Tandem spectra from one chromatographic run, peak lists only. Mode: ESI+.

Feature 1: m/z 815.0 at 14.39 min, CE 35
242.0 ... 114, 259.9 ... 38, 343.9 ... 114, 345.9 ... 160, 348.1 ... 33, 437.9 ... 686, 438.8 ... 165, 439.2 ... 56, 439.9 ... 999, 440.9 ... 70, 441.9 ... 214, 455.4 ... 51, 456.7 ... 41, 457.2 ... 44, 457.6 ... 56, 531.8 ... 97, 532.7 ... 31, 533.9 ... 149, 535.7 ... 39, 617.0 ... 51, 619.0 ... 47

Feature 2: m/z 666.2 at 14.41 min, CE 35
284.8 ... 164, 306.9 ... 61, 324.7 ... 59, 325.0 ... 59, 326.7 ... 98, 342.9 ... 61, 364.5 ... 99, 364.8 ... 159, 365.8 ... 47, 456.9 ... 128, 458.7 ... 333, 474.6 ... 66, 474.8 ... 68, 496.0 ... 36, 496.2 ... 41, 496.6 ... 61, 515.8 ... 31, 516.6 ... 315, 563.0 ... 31, 570.8 ... 32, 630.8 ... 138, 648.7 ... 999

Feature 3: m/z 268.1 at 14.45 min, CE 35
135.9 ... 999, 136.9 ... 81

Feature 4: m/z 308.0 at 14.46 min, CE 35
144.9 ... 60, 174.9 ... 118, 180.0 ... 66, 201.9 ... 420, 208.0 ... 70, 209.0 ... 144, 210.0 ... 36, 215.9 ... 42, 222.7 ... 31, 222.9 ... 40, 225.9 ... 115, 226.5 ... 53, 237.7 ... 37, 237.9 ... 34, 244.0 ... 950, 245.0 ... 288, 246.0 ... 39, 265.9 ... 689, 266.8 ... 87, 269.5 ... 31, 279.9 ... 999, 280.9 ... 102

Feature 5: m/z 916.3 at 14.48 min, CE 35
268.0 ... 999, 269.0 ... 67, 610.9 ... 59, 711.0 ... 42, 747.0 ... 35, 752.7 ... 31, 753.0 ... 37, 824.4 ... 31, 835.6 ... 36, 874.6 ... 38, 898.9 ... 37

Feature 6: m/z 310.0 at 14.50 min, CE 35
174.9 ... 63, 176.9 ... 131, 180.0 ... 41, 201.8 ... 139, 202.9 ... 34, 203.8 ... 227, 208.1 ... 63, 209.0 ... 116, 210.0 ... 74, 211.0 ... 45, 239.9 ... 39, 243.9 ... 313, 244.9 ... 198, 245.9 ... 581, 247.0 ... 164, 265.9 ... 30, 266.9 ... 82, 267.8 ... 683, 268.9 ... 70, 280.9 ... 125, 281.9 ... 999, 282.9 ... 95

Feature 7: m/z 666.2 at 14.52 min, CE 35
284.6 ... 263, 284.8 ... 231, 306.8 ... 128, 324.9 ... 96, 364.3 ... 94, 364.6 ... 130, 364.8 ... 222, 365.0 ... 207, 365.6 ... 101, 397.9 ... 154, 398.9 ... 211, 399.9 ... 99, 458.3 ... 151, 458.8 ... 459, 503.9 ... 106, 504.9 ... 100, 516.1 ... 94, 516.5 ... 303, 518.0 ... 103, 535.9 ... 147, 620.0 ... 102, 629.1 ... 105, 630.6 ... 100, 631.0 ... 205, 647.0 ... 235, 647.8 ... 195, 648.7 ... 999, 649.9 ... 179

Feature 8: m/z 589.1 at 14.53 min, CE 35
189.9 ... 33, 249.9 ... 53, 261.9 ... 34, 320.0 ... 38, 321.0 ... 49, 322.0 ... 654, 323.0 ... 102, 338.9 ... 162, 339.7 ... 39, 380.9 ... 79, 393.0 ... 181, 393.9 ... 72, 408.0 ... 67, 423.0 ... 61, 453.0 ... 304, 454.0 ... 75, 454.9 ... 69, 455.8 ... 58, 456.1 ... 60, 457.0 ... 999, 458.0 ... 199, 497.7 ... 67, 498.0 ... 87, 498.9 ... 31, 569.9 ... 112, 570.8 ... 36, 571.1 ... 31, 571.9 ... 36

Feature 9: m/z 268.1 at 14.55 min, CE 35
135.9 ... 999, 137.0 ... 64

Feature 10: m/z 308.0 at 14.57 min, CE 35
174.9 ... 106, 201.9 ... 291, 202.9 ... 40, 208.0 ... 77, 209.0 ... 137, 210.1 ... 33, 237.7 ... 35, 237.9 ... 39, 244.0 ... 864, 245.0 ... 282, 265.9 ... 605, 266.8 ... 60, 279.9 ... 999, 280.9 ... 86

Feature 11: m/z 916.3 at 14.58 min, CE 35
268.1 ... 999, 269.0 ... 59, 833.4 ... 51

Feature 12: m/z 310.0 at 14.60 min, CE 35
174.9 ... 38, 176.9 ... 114, 180.0 ... 44, 201.9 ... 147, 202.9 ... 31, 203.9 ... 206, 207.9 ... 31, 208.1 ... 32, 209.0 ... 93, 211.0 ... 40, 239.9 ... 65, 244.0 ... 381, 245.0 ... 172, 246.0 ... 708, 246.9 ... 206, 265.9 ... 42, 266.6 ... 35, 266.9 ... 82, 267.9 ... 637, 268.9 ... 80, 280.8 ... 126, 281.9 ... 999, 282.9 ... 87, 291.9 ... 37

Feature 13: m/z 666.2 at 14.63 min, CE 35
284.9 ... 156, 306.7 ... 51, 307.0 ... 60, 324.9 ... 92, 326.6 ... 86, 326.8 ... 83, 342.7 ... 43, 343.0 ... 62, 364.8 ... 169, 365.8 ... 48, 456.8 ... 99, 458.7 ... 377, 460.8 ... 35, 474.7 ... 107, 496.4 ... 77, 496.7 ... 71, 498.4 ... 31, 516.0 ... 68, 516.6 ... 299, 630.9 ... 132, 648.7 ... 999

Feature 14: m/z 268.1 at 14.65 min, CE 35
135.9 ... 999, 137.0 ... 62

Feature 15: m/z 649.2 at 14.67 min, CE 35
211.1 ... 102, 255.0 ... 313, 284.8 ... 366, 306.6 ... 167, 306.9 ... 305, 322.8 ... 129, 324.8 ... 605, 325.0 ... 663, 326.4 ... 163, 326.8 ... 350, 342.6 ... 112, 343.0 ... 135, 364.7 ... 380, 398.8 ... 102, 399.0 ... 112, 446.3 ... 93, 456.9 ... 686, 458.8 ... 999, 474.9 ... 109, 496.4 ... 112, 498.6 ... 111, 498.9 ... 115, 516.2 ... 248, 516.6 ... 566, 520.0 ... 195, 630.3 ... 148, 630.5 ... 169, 631.0 ... 341

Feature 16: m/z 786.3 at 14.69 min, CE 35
255.0 ... 113, 284.7 ... 98, 307.0 ... 132, 309.0 ... 122, 324.8 ... 125, 325.1 ... 140, 365.9 ... 123, 389.2 ... 91, 454.0 ... 130, 521.2 ... 116, 522.2 ... 112, 575.9 ... 124, 595.0 ... 330, 648.0 ... 89, 655.6 ... 90, 679.4 ... 120, 687.0 ... 999, 688.1 ... 276, 695.9 ... 134, 701.7 ... 96, 702.7 ... 351, 703.2 ... 150, 712.0 ... 88, 741.0 ... 162, 748.7 ... 167, 748.9 ... 121, 766.7 ... 137, 767.2 ... 108

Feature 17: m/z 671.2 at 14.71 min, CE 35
307.0 ... 173, 327.0 ... 30, 387.0 ... 145, 481.1 ... 999, 482.2 ... 196, 519.0 ... 102, 523.1 ... 106, 579.2 ... 35, 595.1 ... 47

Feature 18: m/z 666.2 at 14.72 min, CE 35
284.9 ... 182, 307.0 ... 71, 324.9 ... 118, 326.8 ... 73, 342.7 ... 79, 363.0 ... 40, 364.5 ... 94, 364.9 ... 159, 365.8 ... 56, 438.7 ... 56, 456.8 ... 85, 457.0 ... 78, 458.5 ... 318, 458.8 ... 326, 460.8 ... 43, 474.8 ... 89, 496.4 ... 66, 496.6 ... 97, 497.0 ... 53, 497.7 ... 48, 516.5 ... 260, 516.8 ... 273, 535.9 ... 69, 629.6 ... 61, 629.9 ... 52, 630.8 ... 148, 631.3 ... 61, 648.7 ... 999

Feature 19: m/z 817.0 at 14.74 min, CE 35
242.0 ... 93, 244.0 ... 37, 343.9 ... 92, 345.9 ... 163, 347.9 ... 70, 437.9 ... 473, 438.7 ... 53, 439.0 ... 57, 439.9 ... 999, 440.9 ... 207, 441.9 ... 561, 443.0 ... 47, 457.4 ... 96, 459.5 ... 44, 531.8 ... 48, 532.0 ... 37, 533.8 ... 92, 534.9 ... 50, 535.8 ... 77, 536.0 ... 79, 618.9 ... 71, 620.9 ... 33, 777.7 ... 48

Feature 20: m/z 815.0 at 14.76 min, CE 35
242.0 ... 121, 244.0 ... 38, 343.9 ... 144, 345.8 ... 154, 347.8 ... 30, 437.9 ... 781, 438.9 ... 151, 439.8 ... 999, 440.9 ... 115, 441.8 ... 180, 455.4 ... 34, 457.4 ... 52, 457.6 ... 30, 531.9 ... 120, 533.9 ... 150, 535.9 ... 30, 616.9 ... 54, 619.0 ... 49

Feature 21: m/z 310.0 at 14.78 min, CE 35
175.0 ... 42, 177.0 ... 85, 180.0 ... 37, 201.9 ... 118, 203.0 ... 37, 203.9 ... 164, 207.9 ... 44, 208.1 ... 50, 209.0 ... 71, 209.8 ... 33, 210.0 ... 40, 211.0 ... 75, 224.9 ... 43, 239.9 ... 55, 243.9 ... 298, 244.9 ... 197, 246.0 ... 619, 246.9 ... 148, 265.9 ... 49, 266.9 ... 75, 267.8 ... 570, 268.8 ... 73, 281.0 ... 77, 281.9 ... 999, 283.0 ... 135

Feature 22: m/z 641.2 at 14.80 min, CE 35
383.0 ... 999, 384.0 ... 131, 423.1 ... 36, 494.1 ... 62, 512.1 ... 947, 513.1 ... 138, 623.1 ... 201, 624.2 ... 35

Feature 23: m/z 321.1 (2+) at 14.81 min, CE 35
129.9 ... 737, 131.0 ... 37, 193.0 ... 104, 197.9 ... 39, 238.5 ... 72, 247.5 ... 66, 256.5 ... 999, 257.0 ... 194, 257.4 ... 119, 257.5 ... 135, 280.4 ... 101, 289.5 ... 227, 290.0 ... 39, 290.5 ... 38, 312.1 ... 220, 312.5 ... 414, 313.0 ... 129, 313.6 ... 56, 383.1 ... 694, 384.1 ... 159, 385.0 ... 63, 385.1 ... 88, 422.8 ... 41, 423.0 ... 43, 512.1 ... 501, 513.1 ... 159, 514.1 ... 71, 552.0 ... 123

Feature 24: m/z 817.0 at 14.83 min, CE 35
241.9 ... 90, 243.9 ... 37, 343.9 ... 80, 345.8 ... 137, 347.9 ... 47, 437.9 ... 415, 438.9 ... 87, 439.9 ... 999, 440.9 ... 120, 441.9 ... 386, 442.9 ... 36, 444.0 ... 39, 457.4 ... 48, 531.9 ... 35, 533.8 ... 115, 534.9 ... 41, 535.7 ... 37, 535.9 ... 37, 618.9 ... 53, 620.9 ... 31

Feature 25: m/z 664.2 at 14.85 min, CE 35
210.9 ... 119, 228.7 ... 54, 228.9 ... 63, 255.0 ... 128, 264.8 ... 207, 306.9 ... 196, 322.4 ... 56, 322.6 ... 65, 322.8 ... 74, 364.7 ... 584, 376.0 ... 92, 405.0 ... 267, 438.4 ... 135, 438.8 ... 116, 454.6 ... 87, 454.9 ... 80, 460.7 ... 56, 496.5 ... 155, 516.1 ... 53, 534.0 ... 999, 535.1 ... 248, 536.0 ... 147, 592.9 ... 50, 628.2 ... 134, 628.6 ... 151, 645.1 ... 145, 646.2 ... 51, 647.1 ... 66

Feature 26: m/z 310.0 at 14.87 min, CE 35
174.9 ... 34, 176.9 ... 78, 201.9 ... 108, 202.8 ... 46, 203.9 ... 223, 207.9 ... 34, 209.0 ... 87, 210.0 ... 47, 211.0 ... 50, 239.9 ... 32, 244.0 ... 305, 245.0 ... 185, 246.0 ... 680, 246.9 ... 149, 266.9 ... 84, 267.9 ... 545, 268.7 ... 51, 268.9 ... 51, 280.9 ... 109, 281.9 ... 999, 282.9 ... 108

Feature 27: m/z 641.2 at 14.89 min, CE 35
383.1 ... 924, 384.0 ... 159, 423.1 ... 31, 494.1 ... 46, 512.0 ... 999, 513.1 ... 155, 623.0 ... 128, 624.1 ... 46

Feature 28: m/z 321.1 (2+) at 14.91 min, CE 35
129.9 ... 632, 191.0 ... 30, 192.9 ... 50, 234.0 ... 33, 238.5 ... 30, 247.4 ... 34, 247.5 ... 47, 256.5 ... 999, 257.0 ... 218, 257.5 ... 89, 280.5 ... 50, 289.5 ... 254, 290.0 ... 58, 312.0 ... 142, 312.6 ... 393, 312.9 ... 117, 383.1 ... 655, 384.1 ... 127, 385.0 ... 80, 423.0 ... 71, 512.1 ... 421, 513.0 ... 107, 514.0 ... 46, 552.1 ... 75

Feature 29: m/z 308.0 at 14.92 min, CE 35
174.9 ... 159, 176.8 ... 31, 177.0 ... 31, 180.0 ... 55, 201.8 ... 339, 208.0 ... 71, 209.0 ... 130, 216.0 ... 31, 237.9 ... 35, 243.9 ... 999, 244.9 ... 245, 246.1 ... 34, 265.9 ... 552, 266.8 ... 92, 280.0 ... 962, 281.0 ... 155, 290.0 ... 38

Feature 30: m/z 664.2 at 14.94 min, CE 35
210.9 ... 74, 255.0 ... 61, 264.8 ... 127, 306.9 ... 126, 322.7 ... 48, 364.6 ... 214, 364.8 ... 188, 378.0 ... 47, 405.0 ... 303, 406.1 ... 57, 407.0 ... 57, 438.2 ... 58, 438.6 ... 97, 454.7 ... 65, 454.9 ... 58, 460.7 ... 49, 496.5 ... 90, 496.7 ... 61, 516.0 ... 76, 534.0 ... 999, 535.0 ... 255, 536.0 ... 180, 628.3 ... 57, 628.7 ... 117, 629.1 ... 47, 645.1 ... 138, 646.0 ... 61, 647.1 ... 88

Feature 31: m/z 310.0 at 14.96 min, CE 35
174.9 ... 38, 176.8 ... 100, 180.0 ... 31, 182.0 ... 35, 201.9 ... 122, 203.0 ... 55, 204.0 ... 236, 204.9 ... 35, 208.0 ... 54, 208.9 ... 98, 210.0 ... 64, 210.8 ... 37, 211.0 ... 54, 239.9 ... 62, 244.0 ... 347, 245.0 ... 223, 246.0 ... 740, 247.0 ... 171, 247.9 ... 56, 266.9 ... 89, 267.9 ... 700, 268.9 ... 77, 281.0 ... 172, 281.9 ... 999, 282.9 ... 97

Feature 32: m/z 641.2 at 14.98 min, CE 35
383.0 ... 920, 384.0 ... 135, 494.0 ... 35, 512.1 ... 999, 513.0 ... 126, 552.1 ... 31, 623.1 ... 146, 624.1 ... 31

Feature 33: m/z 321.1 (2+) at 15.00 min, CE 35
130.0 ... 821, 130.9 ... 61, 193.1 ... 38, 238.5 ... 45, 247.4 ... 50, 256.5 ... 999, 257.0 ... 310, 257.4 ... 146, 276.6 ... 40, 280.4 ... 48, 289.5 ... 189, 290.1 ... 85, 290.5 ... 52, 303.0 ... 34, 312.1 ... 218, 312.5 ... 478, 313.0 ... 105, 383.0 ... 826, 384.0 ... 95, 385.0 ... 116, 405.1 ... 39, 423.0 ... 74, 423.2 ... 46, 512.0 ... 408, 513.1 ... 110, 514.0 ... 83, 515.0 ... 52, 551.9 ... 92

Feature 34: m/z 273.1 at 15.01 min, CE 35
184.7 ... 442, 184.9 ... 524, 191.0 ... 266, 196.4 ... 232, 206.0 ... 257, 218.0 ... 211, 218.5 ... 281, 226.0 ... 999, 226.4 ... 268, 226.5 ... 263, 226.9 ... 869, 227.5 ... 862, 227.8 ... 350, 228.1 ... 217, 229.9 ... 198, 230.8 ... 234, 232.8 ... 253, 249.6 ... 240, 252.0 ... 175, 254.1 ... 339, 254.9 ... 545, 255.0 ... 446, 255.3 ... 220, 256.3 ... 263, 260.7 ... 178, 263.0 ... 345, 263.3 ... 311, 265.1 ... 208

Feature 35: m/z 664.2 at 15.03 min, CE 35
254.9 ... 33, 264.9 ... 62, 306.9 ... 80, 322.7 ... 34, 364.7 ... 162, 376.0 ... 62, 405.0 ... 303, 406.1 ... 57, 407.0 ... 36, 407.2 ... 36, 419.0 ... 39, 438.7 ... 59, 454.7 ... 38, 460.6 ... 37, 460.8 ... 30, 496.6 ... 49, 516.2 ... 53, 517.0 ... 37, 534.1 ... 999, 535.1 ... 227, 536.1 ... 151, 628.1 ... 37, 628.5 ... 42, 628.8 ... 48, 645.0 ... 191, 645.7 ... 39, 646.0 ... 78, 647.1 ... 69

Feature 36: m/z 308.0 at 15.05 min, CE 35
165.9 ... 34, 174.9 ... 146, 177.0 ... 52, 179.7 ... 31, 179.9 ... 47, 201.9 ... 412, 208.0 ... 134, 209.0 ... 157, 215.8 ... 45, 216.0 ... 39, 220.0 ... 75, 237.9 ... 52, 243.9 ... 999, 245.0 ... 361, 245.9 ... 35, 265.8 ... 720, 266.9 ... 97, 267.9 ... 40, 279.9 ... 963, 280.9 ... 145, 281.9 ... 42

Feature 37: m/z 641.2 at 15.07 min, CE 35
383.0 ... 999, 384.0 ... 137, 494.1 ... 45, 512.0 ... 901, 512.9 ... 131, 513.1 ... 138, 552.1 ... 33, 623.1 ... 149, 624.1 ... 42

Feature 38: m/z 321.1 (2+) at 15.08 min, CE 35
129.9 ... 923, 130.9 ... 43, 193.1 ... 51, 238.4 ... 45, 247.5 ... 57, 247.8 ... 66, 256.5 ... 999, 257.0 ... 220, 257.5 ... 124, 280.5 ... 69, 281.1 ... 36, 289.5 ... 169, 290.0 ... 89, 312.0 ... 186, 312.6 ... 372, 312.9 ... 133, 313.6 ... 99, 383.1 ... 787, 384.0 ... 118, 384.7 ... 46, 385.0 ... 115, 404.9 ... 41, 422.9 ... 64, 512.1 ... 448, 513.1 ... 170, 514.1 ... 58, 552.1 ... 111, 553.0 ... 34

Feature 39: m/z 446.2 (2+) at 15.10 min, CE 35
321.0 ... 999, 321.5 ... 135

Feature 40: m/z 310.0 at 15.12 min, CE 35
174.9 ... 35, 176.9 ... 114, 177.2 ... 34, 180.0 ... 38, 201.9 ... 146, 202.9 ... 63, 203.9 ... 238, 205.0 ... 31, 208.0 ... 62, 209.0 ... 89, 210.0 ... 56, 211.0 ... 65, 220.0 ... 51, 224.9 ... 33, 239.9 ... 32, 243.9 ... 336, 245.0 ... 213, 246.0 ... 647, 247.0 ... 148, 266.9 ... 82, 267.8 ... 599, 268.7 ... 50, 268.9 ... 35, 280.9 ... 97, 281.9 ... 999, 282.9 ... 109, 291.0 ... 39, 292.0 ... 40

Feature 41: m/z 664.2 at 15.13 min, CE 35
210.9 ... 38, 255.0 ... 36, 264.8 ... 61, 306.9 ... 60, 364.7 ... 113, 376.0 ... 49, 405.0 ... 236, 406.0 ... 56, 407.0 ... 46, 419.0 ... 34, 438.4 ... 40, 438.6 ... 46, 438.8 ... 31, 496.5 ... 51, 516.1 ... 31, 518.1 ... 41, 534.0 ... 999, 535.0 ... 222, 536.0 ... 174, 628.4 ... 56, 628.7 ... 62, 645.1 ... 116, 646.0 ... 44, 646.2 ... 57, 647.1 ... 84

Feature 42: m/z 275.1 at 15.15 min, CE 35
130.0 ... 374, 184.8 ... 744, 185.0 ... 699, 198.8 ... 270, 198.9 ... 301, 203.0 ... 300, 211.0 ... 216, 214.9 ... 363, 216.9 ... 195, 226.9 ... 250, 227.1 ... 292, 228.9 ... 256, 229.6 ... 212, 230.0 ... 252, 230.2 ... 328, 232.8 ... 285, 233.8 ... 213, 235.9 ... 378, 240.2 ... 196, 245.0 ... 343, 252.9 ... 210, 253.0 ... 293, 255.8 ... 231, 257.0 ... 999, 261.7 ... 350, 265.1 ... 539, 266.9 ... 216, 268.0 ... 386

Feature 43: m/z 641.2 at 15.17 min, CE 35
383.0 ... 999, 384.0 ... 132, 423.0 ... 48, 494.0 ... 56, 512.1 ... 931, 513.0 ... 150, 552.0 ... 38, 623.1 ... 177, 624.0 ... 35, 624.2 ... 44

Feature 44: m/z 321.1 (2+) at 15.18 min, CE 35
129.9 ... 726, 191.0 ... 43, 192.9 ... 79, 230.9 ... 40, 238.6 ... 81, 238.8 ... 51, 247.4 ... 43, 247.5 ... 47, 248.0 ... 45, 256.5 ... 999, 257.0 ... 276, 257.5 ... 118, 257.9 ... 50, 276.5 ... 42, 280.4 ... 39, 289.5 ... 203, 312.0 ... 164, 312.5 ... 387, 313.0 ... 208, 383.1 ... 738, 384.0 ... 84, 385.0 ... 112, 405.0 ... 46, 423.0 ... 61, 512.0 ... 438, 513.0 ... 114, 514.0 ... 51, 552.1 ... 71

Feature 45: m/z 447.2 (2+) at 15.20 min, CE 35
321.0 ... 999, 321.5 ... 122, 322.0 ... 46

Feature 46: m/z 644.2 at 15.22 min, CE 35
254.9 ... 40, 321.1 ... 73, 364.8 ... 59, 383.1 ... 331, 384.0 ... 178, 385.0 ... 617, 386.1 ... 118, 496.2 ... 39, 512.0 ... 557, 513.1 ... 216, 514.1 ... 999, 515.0 ... 151, 515.2 ... 128, 515.8 ... 34, 516.1 ... 42, 623.0 ... 67, 625.1 ... 138, 626.0 ... 73, 626.3 ... 46, 627.1 ... 36

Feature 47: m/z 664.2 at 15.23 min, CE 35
264.8 ... 62, 306.9 ... 55, 364.7 ... 151, 375.9 ... 44, 376.1 ... 43, 405.0 ... 226, 406.0 ... 46, 407.1 ... 50, 418.9 ... 33, 438.7 ... 60, 496.2 ... 34, 496.5 ... 36, 496.7 ... 41, 516.0 ... 36, 518.1 ... 32, 534.1 ... 999, 535.0 ... 228, 536.0 ... 188, 628.3 ... 40, 628.7 ... 54, 645.1 ... 145, 646.1 ... 43, 647.1 ... 70

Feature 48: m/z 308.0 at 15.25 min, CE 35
174.9 ... 135, 180.1 ... 34, 201.9 ... 324, 203.0 ... 47, 207.9 ... 57, 208.1 ... 55, 208.9 ... 109, 234.1 ... 30, 238.0 ... 44, 244.0 ... 910, 245.0 ... 233, 246.0 ... 42, 265.8 ... 591, 266.9 ... 80, 279.9 ... 999, 281.0 ... 142

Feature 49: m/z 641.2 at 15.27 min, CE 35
383.0 ... 953, 384.0 ... 147, 423.1 ... 31, 494.0 ... 44, 512.0 ... 999, 513.1 ... 181, 623.1 ... 126, 624.0 ... 32

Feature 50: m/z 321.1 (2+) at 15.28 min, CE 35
130.0 ... 865, 130.9 ... 41, 191.0 ... 35, 193.0 ... 42, 238.5 ... 64, 238.9 ... 37, 247.4 ... 83, 256.5 ... 999, 257.0 ... 217, 257.5 ... 128, 276.5 ... 67, 280.4 ... 106, 289.5 ... 211, 290.0 ... 63, 290.5 ... 50, 312.0 ... 148, 312.5 ... 391, 313.6 ... 43, 383.1 ... 856, 384.0 ... 138, 385.0 ... 96, 422.9 ... 59, 423.1 ... 48, 512.1 ... 536, 513.1 ... 135, 514.0 ... 84, 552.0 ... 107, 553.0 ... 33

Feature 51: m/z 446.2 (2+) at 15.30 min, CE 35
321.0 ... 999, 321.5 ... 124

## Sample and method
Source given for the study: Lotus japonicus
Mass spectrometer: LTQ-FT (Thermo Fisher Scientific)
Run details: organism: Lotus japonicus; tissue: stem; ecotype: MG-20
Dataset: Metabolic profiling of flavonoids in Lotus japonicus
